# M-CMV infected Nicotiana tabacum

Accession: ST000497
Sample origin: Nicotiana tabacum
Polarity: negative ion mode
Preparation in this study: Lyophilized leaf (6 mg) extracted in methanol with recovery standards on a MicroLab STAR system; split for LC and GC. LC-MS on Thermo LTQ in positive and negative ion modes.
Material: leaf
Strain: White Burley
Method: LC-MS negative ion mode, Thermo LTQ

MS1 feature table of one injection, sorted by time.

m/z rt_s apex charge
340.6 356 1.2e3 -
203.1 356 1.1e3 -
398.0 356 7.0e3 -
229.1 356 3.7e3 -
399.0 356 3.1e3 -
683.6 356 2.1e3 -
706.5 356 2.0e3 -
693.3 356 1.9e3 -
176.3 356 1.2e3 -
845.7 357 4.1e3 -
819.2 357 3.2e3 1
955.9 357 2.0e3 -
251.1 357 1.7e3 -
529.6 357 1.7e3 -
355.5 357 1.5e3 -
920.8 357 1.3e3 -
142.2 357 1.1e3 -
494.5 357 4.2e3 -
513.4 357 3.1e3 -
705.7 357 1.8e3 -
692.4 357 1.8e3 -
782.7 357 1.7e3 -
744.9 357 1.4e3 -
368.7 357 1.3e3 -
321.3 357 9.3e2 -
825.5 357 8.8e2 -
160.3 357 3.4e3 -
393.9 357 2.7e3 -
271.3 357 2.5e3 -
364.6 357 1.7e3 -
810.8 357 1.3e3 -
934.0 357 1.2e3 -
896.2 357 1.0e3 -
491.3 358 5.5e3 1
335.4 358 2.7e3 -
864.4 358 2.2e3 -
170.2 358 2.2e3 -
391.4 358 1.6e3 -
952.6 358 1.5e3 -
836.5 358 1.5e3 -
267.3 358 1.2e3 -
538.5 358 1.2e3 -
209.2 358 1.1e3 -
154.1 358 1.0e3 -
581.7 358 3.3e3 -
818.9 358 2.1e3 -
597.6 358 1.6e3 -
682.0 358 1.6e3 -
434.9 358 1.4e3 -
421.4 358 1.4e3 -
80.9 358 1.3e3 -
812.8 358 1.3e3 -
462.5 358 1.3e3 -
193.1 358 1.3e3 -
807.4 359 4.4e3 1
425.6 359 2.9e3 -
669.6 359 2.7e3 -
750.4 359 1.9e3 -
358.3 359 3.9e3 -
554.5 359 1.8e3 -
905.7 359 1.2e3 -
241.3 360 5.2e3 -
636.9 360 4.5e3 -
407.8 360 3.3e3 -
282.5 360 2.9e3 -
355.0 360 2.8e3 -
351.2 360 2.3e3 -
610.6 360 1.8e3 -
466.0 360 1.7e3 -
800.6 360 1.6e3 -
624.9 360 1.0e3 -
416.2 360 1.0e3 -
506.6 360 7.4e3 -
352.5 360 7.3e3 -
315.2 360 6.9e3 -
382.7 360 3.1e3 -
723.0 360 3.1e3 -
438.5 360 2.8e3 -
955.6 360 2.3e3 -
652.2 360 1.7e3 -
945.9 360 1.6e3 -
244.3 360 1.4e3 -
885.4 360 1.3e3 -
395.6 361 7.5e3 -
762.8 361 7.1e3 -
501.5 361 5.2e3 -
381.6 361 4.8e3 -
673.0 361 3.6e3 -
495.5 361 2.7e3 -
394.9 361 2.7e3 -
638.6 361 2.5e3 -
294.3 361 2.5e3 -
534.7 361 2.1e3 -
918.6 361 2.1e3 -
270.5 361 2.1e3 -
853.7 361 1.9e3 -
678.7 361 1.8e3 -
913.6 361 1.1e3 -
985.5 361 1.0e3 -
662.8 361 4.0e3 -
